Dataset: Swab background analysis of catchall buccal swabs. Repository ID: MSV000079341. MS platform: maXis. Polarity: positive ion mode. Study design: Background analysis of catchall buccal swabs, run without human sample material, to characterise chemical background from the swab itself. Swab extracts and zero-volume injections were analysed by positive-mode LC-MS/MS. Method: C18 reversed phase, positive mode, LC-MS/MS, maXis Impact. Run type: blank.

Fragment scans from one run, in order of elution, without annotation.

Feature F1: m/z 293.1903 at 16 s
mzs: [81.069, 84.081, 99.045, 101.024, 102.092, 123.116, 145.051, 146.054, 184.100, 193.139, 202.108, 203.111, 228.122, 245.153]
intensities: [122, 91, 163, 87, 412, 248, 542, 72, 66, 88, 1000, 119, 54, 77]

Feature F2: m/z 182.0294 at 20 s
mzs: [97.969, 108.976, 112.970, 113.964, 115.976, 119.049, 124.971, 126.960, 126.988, 130.981, 141.956, 144.999, 155.009, 159.012]
intensities: [1000, 217, 264, 347, 127, 157, 148, 159, 135, 356, 183, 367, 126, 192]

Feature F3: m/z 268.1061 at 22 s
mzs: [88.046, 101.059, 110.070, 136.062, 137.066, 139.011, 155.975, 170.916, 173.988, 196.887, 206.896, 207.924, 230.892, 231.927]
intensities: [107, 105, 102, 1000, 249, 100, 150, 100, 96, 120, 100, 99, 142, 102]

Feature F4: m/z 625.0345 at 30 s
mzs: [477.989, 540.005, 558.017, 622.028, 623.031]
intensities: [60, 135, 55, 1000, 340]

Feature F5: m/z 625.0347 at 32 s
mzs: [393.969, 477.989, 540.005, 558.016, 622.028, 623.030]
intensities: [49, 59, 136, 44, 1000, 357]

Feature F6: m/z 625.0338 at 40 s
mzs: [477.989, 540.004, 558.016, 622.028, 623.031]
intensities: [53, 111, 44, 1000, 328]

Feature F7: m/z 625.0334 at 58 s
mzs: [393.970, 477.989, 540.005, 558.015, 622.029, 623.031]
intensities: [44, 67, 152, 56, 1000, 333]

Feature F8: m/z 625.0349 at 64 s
mzs: [477.989, 540.005, 558.015, 622.029, 623.031]
intensities: [61, 145, 53, 1000, 301]

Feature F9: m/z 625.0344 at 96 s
mzs: [393.969, 455.986, 477.990, 540.006, 541.008, 558.014, 622.029, 623.031]
intensities: [41, 50, 59, 148, 40, 41, 1000, 346]

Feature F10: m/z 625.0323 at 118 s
mzs: [393.972, 477.989, 540.005, 558.014, 622.028, 623.031]
intensities: [41, 73, 133, 44, 1000, 339]

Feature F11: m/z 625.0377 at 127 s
mzs: [393.970, 475.992, 477.988, 540.005, 541.008, 558.015, 622.028, 623.031]
intensities: [61, 44, 79, 152, 52, 51, 1000, 319]

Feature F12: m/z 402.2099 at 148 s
mzs: [79.054, 101.991, 102.093, 115.960, 117.960, 123.117, 133.968, 145.048, 202.108, 303.183, 311.952, 336.988, 393.963, 402.210]
intensities: [140, 142, 295, 398, 199, 147, 313, 208, 1000, 160, 151, 184, 204, 311]

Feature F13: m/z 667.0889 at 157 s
mzs: [540.005, 622.028, 623.031]
intensities: [135, 1000, 149]

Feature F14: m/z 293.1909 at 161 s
mzs: [81.069, 84.081, 99.045, 101.024, 102.091, 123.117, 128.108, 145.049, 146.054, 162.074, 193.138, 202.108, 203.110, 228.124]
intensities: [55, 68, 62, 127, 651, 282, 146, 533, 68, 72, 112, 1000, 116, 71]

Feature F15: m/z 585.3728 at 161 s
mzs: [102.091, 123.120, 128.106, 202.107, 228.122, 284.185, 285.185, 302.189, 324.218, 385.270, 475.988, 558.016, 558.023, 585.372]
intensities: [461, 85, 106, 193, 84, 285, 88, 87, 89, 285, 95, 190, 115, 1000]

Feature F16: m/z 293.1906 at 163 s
mzs: [95.085, 99.044, 101.021, 102.091, 103.094, 123.117, 128.107, 145.050, 146.055, 184.101, 193.142, 202.108, 203.110, 228.122]
intensities: [66, 164, 166, 469, 99, 214, 69, 498, 67, 50, 75, 1000, 180, 86]

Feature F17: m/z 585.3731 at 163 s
mzs: [102.092, 123.117, 172.095, 202.108, 268.040, 284.188, 302.195, 385.271, 386.266, 394.979, 455.988, 476.003, 558.011, 585.373]
intensities: [446, 185, 200, 201, 139, 356, 237, 140, 144, 120, 144, 160, 403, 1000]

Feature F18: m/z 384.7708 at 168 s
mzs: [81.069, 102.091, 123.117, 128.104, 184.171, 202.107, 203.111, 206.147, 228.121, 284.185, 285.186, 286.957, 324.212, 336.852]
intensities: [140, 1000, 316, 269, 320, 733, 234, 153, 204, 373, 273, 134, 177, 138]

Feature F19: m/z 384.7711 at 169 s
mzs: [81.068, 84.079, 85.065, 102.092, 123.116, 145.048, 165.112, 184.168, 202.108, 203.110, 228.122, 245.153, 265.096, 331.209]
intensities: [185, 247, 154, 817, 428, 176, 139, 190, 1000, 124, 190, 201, 133, 133]

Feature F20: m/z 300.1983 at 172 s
mzs: [99.043, 102.092, 123.117, 143.094, 144.068, 145.050, 159.065, 202.107, 216.123, 217.127, 227.138, 245.148, 250.155, 284.177]
intensities: [229, 288, 484, 408, 159, 569, 520, 1000, 913, 168, 477, 308, 165, 167]

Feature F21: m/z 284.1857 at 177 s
mzs: [87.047, 95.086, 99.046, 102.091, 123.114, 126.990, 145.051, 160.012, 176.017, 184.988, 189.086, 202.107, 203.110, 243.149]
intensities: [121, 111, 217, 187, 192, 129, 512, 103, 118, 103, 103, 1000, 146, 212]

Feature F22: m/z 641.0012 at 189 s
mzs: [146.123, 184.969, 212.099, 216.125, 246.922, 314.884, 318.007, 377.399, 388.816, 455.993, 535.779, 542.042, 602.024, 631.002]
intensities: [137, 139, 125, 131, 129, 139, 116, 175, 125, 141, 116, 119, 1000, 110]

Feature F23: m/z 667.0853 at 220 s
mzs: [540.006, 558.010, 622.030, 623.032, 624.038]
intensities: [117, 55, 1000, 260, 44]

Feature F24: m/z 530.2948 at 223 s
mzs: [120.080, 127.087, 155.083, 172.098, 183.145, 217.136, 229.154, 230.157, 267.149, 274.156, 284.134, 284.818, 302.148, 394.190]
intensities: [93, 153, 309, 59, 89, 74, 1000, 101, 83, 55, 74, 62, 71, 62]

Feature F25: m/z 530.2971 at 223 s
mzs: [87.043, 107.060, 127.086, 133.091, 155.083, 169.101, 183.150, 200.122, 202.109, 229.155, 230.157, 282.136, 284.137, 302.149]
intensities: [130, 123, 449, 106, 395, 118, 120, 103, 169, 1000, 157, 125, 135, 115]

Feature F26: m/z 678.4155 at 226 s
mzs: [104.994, 172.104, 211.180, 212.177, 239.176, 244.130, 245.125, 270.148, 336.224, 337.233, 435.292, 514.116, 533.912, 678.422]
intensities: [140, 177, 380, 166, 718, 1000, 146, 142, 194, 290, 144, 148, 155, 153]

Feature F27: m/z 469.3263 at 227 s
mzs: [84.081, 102.092, 102.113, 123.117, 124.121, 145.058, 168.142, 186.113, 198.019, 211.107, 265.158, 286.165, 327.900, 469.326]
intensities: [90, 900, 112, 446, 185, 90, 304, 106, 114, 123, 100, 238, 89, 1000]

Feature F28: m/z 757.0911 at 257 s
mzs: [81.034, 126.089, 136.071, 172.091, 435.850, 438.473, 469.037, 588.840, 623.027, 644.011, 645.007, 670.882, 708.329, 713.917]
intensities: [114, 98, 340, 105, 100, 92, 88, 98, 116, 1000, 230, 166, 104, 109]

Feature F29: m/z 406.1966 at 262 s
mzs: [99.008, 100.011, 127.039, 161.069, 189.066, 210.247, 213.072, 217.098, 230.862, 241.062, 263.139, 269.057, 315.101, 383.228]
intensities: [1000, 138, 363, 152, 196, 89, 103, 95, 90, 132, 147, 279, 275, 95]

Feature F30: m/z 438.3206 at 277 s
mzs: [81.075, 98.987, 102.091, 149.131, 195.143, 252.199, 298.201, 299.199, 302.982, 313.207, 338.233, 339.233, 340.234, 438.321]
intensities: [96, 111, 101, 92, 101, 151, 646, 129, 90, 95, 1000, 323, 111, 709]

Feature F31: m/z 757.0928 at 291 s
mzs: [135.055, 136.071, 156.961, 173.114, 178.141, 267.107, 292.944, 298.888, 396.269, 406.975, 492.127, 603.838, 644.007, 645.013]
intensities: [133, 303, 142, 175, 138, 128, 142, 145, 154, 170, 130, 135, 1000, 175]

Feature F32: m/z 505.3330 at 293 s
mzs: [124.112, 145.056, 217.091, 246.145, 254.918, 299.208, 300.189, 304.188, 322.808, 357.751, 362.214, 431.747, 502.239, 505.335]
intensities: [98, 107, 98, 96, 103, 115, 105, 96, 108, 105, 98, 105, 158, 1000]

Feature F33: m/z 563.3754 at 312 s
mzs: [99.043, 156.949, 177.108, 211.986, 223.913, 264.152, 303.055, 313.042, 332.405, 381.896, 393.018, 418.953, 539.084, 563.372]
intensities: [130, 88, 106, 117, 101, 111, 112, 91, 93, 102, 93, 106, 89, 1000]

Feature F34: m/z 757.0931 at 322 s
mzs: [123.117, 136.073, 137.035, 271.990, 313.988, 502.029, 509.963, 564.804, 597.134, 624.094, 644.008, 670.656, 704.983, 739.426]
intensities: [124, 208, 118, 93, 86, 110, 109, 113, 83, 115, 1000, 93, 93, 90]

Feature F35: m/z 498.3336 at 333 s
mzs: [101.061, 129.107, 143.958, 166.157, 172.092, 184.170, 185.172, 202.108, 228.031, 296.172, 306.063, 385.319, 399.238, 403.345]
intensities: [75, 78, 78, 112, 147, 1000, 199, 83, 81, 95, 84, 77, 88, 77]

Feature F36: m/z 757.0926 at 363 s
mzs: [87.042, 136.074, 140.085, 164.923, 172.096, 326.185, 328.840, 334.071, 379.201, 482.175, 622.048, 644.010, 645.008, 713.817]
intensities: [111, 389, 119, 119, 155, 125, 131, 129, 123, 115, 159, 1000, 236, 119]

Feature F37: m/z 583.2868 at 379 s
mzs: [87.046, 133.059, 172.096, 179.108, 202.185, 218.097, 226.961, 254.102, 259.161, 309.160, 495.242, 495.273, 553.971, 583.288]
intensities: [87, 81, 119, 83, 67, 86, 66, 73, 67, 76, 122, 70, 66, 1000]

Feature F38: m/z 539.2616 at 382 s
mzs: [64.969, 99.080, 100.053, 110.033, 155.074, 162.053, 164.923, 173.081, 208.099, 217.108, 390.732, 477.246, 536.456, 539.260]
intensities: [67, 52, 54, 61, 171, 53, 52, 139, 58, 146, 56, 75, 56, 1000]

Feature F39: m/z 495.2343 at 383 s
mzs: [107.070, 110.097, 172.096, 179.108, 180.076, 184.902, 292.900, 323.069, 346.796, 364.662, 401.144, 409.063, 463.735, 495.235]
intensities: [50, 43, 75, 43, 39, 48, 39, 45, 41, 42, 44, 43, 41, 1000]

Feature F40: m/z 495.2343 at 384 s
mzs: [128.990, 158.087, 166.072, 172.095, 228.888, 239.014, 260.167, 279.179, 289.998, 293.871, 317.138, 322.076, 340.831, 495.235]
intensities: [44, 40, 39, 68, 39, 39, 38, 48, 42, 44, 40, 40, 37, 1000]

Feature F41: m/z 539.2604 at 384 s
mzs: [107.967, 155.072, 172.093, 173.085, 186.110, 228.104, 261.895, 277.140, 285.170, 347.207, 359.159, 457.063, 466.763, 539.261]
intensities: [63, 88, 95, 110, 104, 89, 69, 83, 67, 68, 77, 63, 64, 1000]

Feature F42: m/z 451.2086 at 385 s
mzs: [91.055, 109.054, 119.083, 148.062, 151.980, 176.154, 180.112, 208.911, 210.189, 213.831, 270.978, 328.257, 405.161, 451.209]
intensities: [86, 81, 87, 105, 77, 89, 95, 98, 154, 78, 78, 87, 79, 1000]

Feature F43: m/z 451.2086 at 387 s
mzs: [132.889, 207.113, 220.939, 252.066, 265.155, 277.948, 341.235, 342.246, 351.137, 373.224, 386.815, 407.789, 410.234, 451.209]
intensities: [77, 74, 68, 103, 70, 73, 127, 86, 80, 71, 89, 79, 68, 1000]

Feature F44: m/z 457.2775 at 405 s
mzs: [89.059, 118.992, 189.045, 194.882, 195.151, 230.123, 231.089, 244.094, 292.098, 315.205, 331.213, 345.959, 455.186, 457.275]
intensities: [84, 103, 83, 105, 97, 90, 100, 87, 94, 84, 105, 84, 160, 1000]

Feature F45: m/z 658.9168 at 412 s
mzs: [133.087, 133.987, 149.104, 155.099, 158.960, 177.116, 210.113, 239.137, 247.207, 291.235, 451.223, 495.255, 622.013, 639.355]
intensities: [533, 322, 382, 513, 337, 814, 608, 337, 1000, 392, 528, 477, 347, 347]

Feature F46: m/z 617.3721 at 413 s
mzs: [80.052, 133.085, 174.112, 287.144, 289.943, 292.237, 407.198, 451.235, 455.993, 475.998, 477.989, 540.005, 558.019, 617.370]
intensities: [95, 113, 106, 97, 128, 118, 128, 114, 117, 168, 146, 282, 95, 1000]

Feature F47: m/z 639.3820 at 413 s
mzs: [89.062, 133.086, 144.078, 172.098, 189.105, 254.113, 353.189, 471.252, 495.252, 602.017, 622.030, 636.448, 636.883, 639.382]
intensities: [85, 105, 72, 104, 94, 77, 69, 68, 87, 133, 73, 84, 95, 1000]

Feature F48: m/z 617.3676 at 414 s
mzs: [89.059, 121.066, 144.077, 186.109, 247.201, 384.183, 393.970, 415.967, 451.234, 455.988, 477.988, 540.002, 558.010, 617.366]
intensities: [62, 95, 89, 71, 67, 65, 92, 75, 104, 111, 209, 146, 66, 1000]

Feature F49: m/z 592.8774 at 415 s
mzs: [133.086, 144.079, 157.106, 158.087, 177.111, 218.120, 247.203, 248.208, 365.138, 407.202, 419.241, 451.226, 479.146, 551.310]
intensities: [551, 599, 391, 333, 425, 425, 865, 1000, 478, 710, 440, 556, 353, 367]

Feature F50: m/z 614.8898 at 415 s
mzs: [100.074, 117.093, 133.083, 149.103, 172.098, 200.108, 221.134, 247.202, 253.150, 262.148, 291.233, 451.226, 574.866, 583.752]
intensities: [628, 912, 770, 682, 894, 664, 1000, 637, 664, 620, 850, 858, 637, 690]

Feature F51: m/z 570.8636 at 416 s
mzs: [89.065, 102.065, 111.076, 121.065, 133.088, 144.079, 163.117, 175.118, 199.095, 221.134, 247.205, 291.233, 407.208, 451.228]
intensities: [507, 493, 473, 940, 960, 606, 460, 480, 713, 626, 1000, 520, 813, 533]

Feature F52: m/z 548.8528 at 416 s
mzs: [121.065, 135.122, 186.115, 188.106, 195.949, 196.085, 221.137, 247.207, 254.106, 291.231, 363.169, 375.197, 425.191, 451.234]
intensities: [572, 415, 434, 645, 467, 434, 1000, 783, 599, 546, 540, 947, 460, 776]

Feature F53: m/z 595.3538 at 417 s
mzs: [61.888, 89.000, 123.091, 133.083, 161.098, 188.097, 231.119, 233.128, 289.714, 328.838, 365.134, 456.209, 508.322, 595.355]
intensities: [93, 135, 88, 97, 117, 148, 95, 90, 88, 120, 110, 93, 93, 1000]

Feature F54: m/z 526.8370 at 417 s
mzs: [80.949, 121.066, 123.118, 133.084, 135.087, 160.949, 166.092, 172.096, 247.205, 291.234, 407.207, 408.207, 451.223, 495.255]
intensities: [451, 663, 386, 745, 380, 457, 755, 576, 679, 636, 549, 668, 1000, 489]

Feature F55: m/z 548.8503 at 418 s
mzs: [133.085, 147.085, 172.101, 177.112, 247.211, 291.231, 324.106, 341.900, 359.253, 451.228, 452.242, 465.278, 495.259, 546.198]
intensities: [1000, 522, 484, 658, 987, 735, 406, 574, 406, 497, 478, 413, 665, 562]

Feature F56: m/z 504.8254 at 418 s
mzs: [89.063, 121.066, 133.085, 174.074, 247.202, 291.230, 301.175, 302.080, 332.184, 363.186, 407.205, 451.223, 495.253, 503.287]
intensities: [959, 643, 1000, 663, 653, 632, 622, 704, 704, 786, 898, 979, 622, 602]

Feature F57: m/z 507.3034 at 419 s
mzs: [89.062, 101.059, 107.060, 118.074, 121.064, 135.080, 164.926, 172.098, 177.116, 186.087, 247.206, 294.178, 315.186, 507.303]
intensities: [112, 130, 115, 112, 156, 128, 174, 266, 121, 125, 311, 128, 119, 1000]

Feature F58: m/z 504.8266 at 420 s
mzs: [105.074, 107.965, 118.868, 172.095, 186.093, 189.099, 265.181, 288.956, 330.982, 363.172, 407.196, 463.264, 483.202, 487.296]
intensities: [664, 584, 513, 894, 708, 549, 619, 611, 522, 513, 549, 1000, 611, 540]

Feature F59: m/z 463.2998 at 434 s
mzs: [79.054, 107.969, 111.985, 117.095, 120.079, 212.148, 231.086, 295.003, 329.046, 337.172, 346.237, 377.167, 406.922, 463.301]
intensities: [113, 107, 100, 78, 76, 103, 82, 85, 93, 123, 76, 75, 78, 1000]

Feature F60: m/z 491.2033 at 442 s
mzs: [54.063, 132.986, 164.932, 172.104, 177.113, 213.151, 215.083, 272.075, 292.135, 309.229, 429.840, 488.286, 489.327, 491.205]
intensities: [111, 93, 103, 108, 146, 104, 93, 101, 93, 95, 109, 96, 127, 1000]
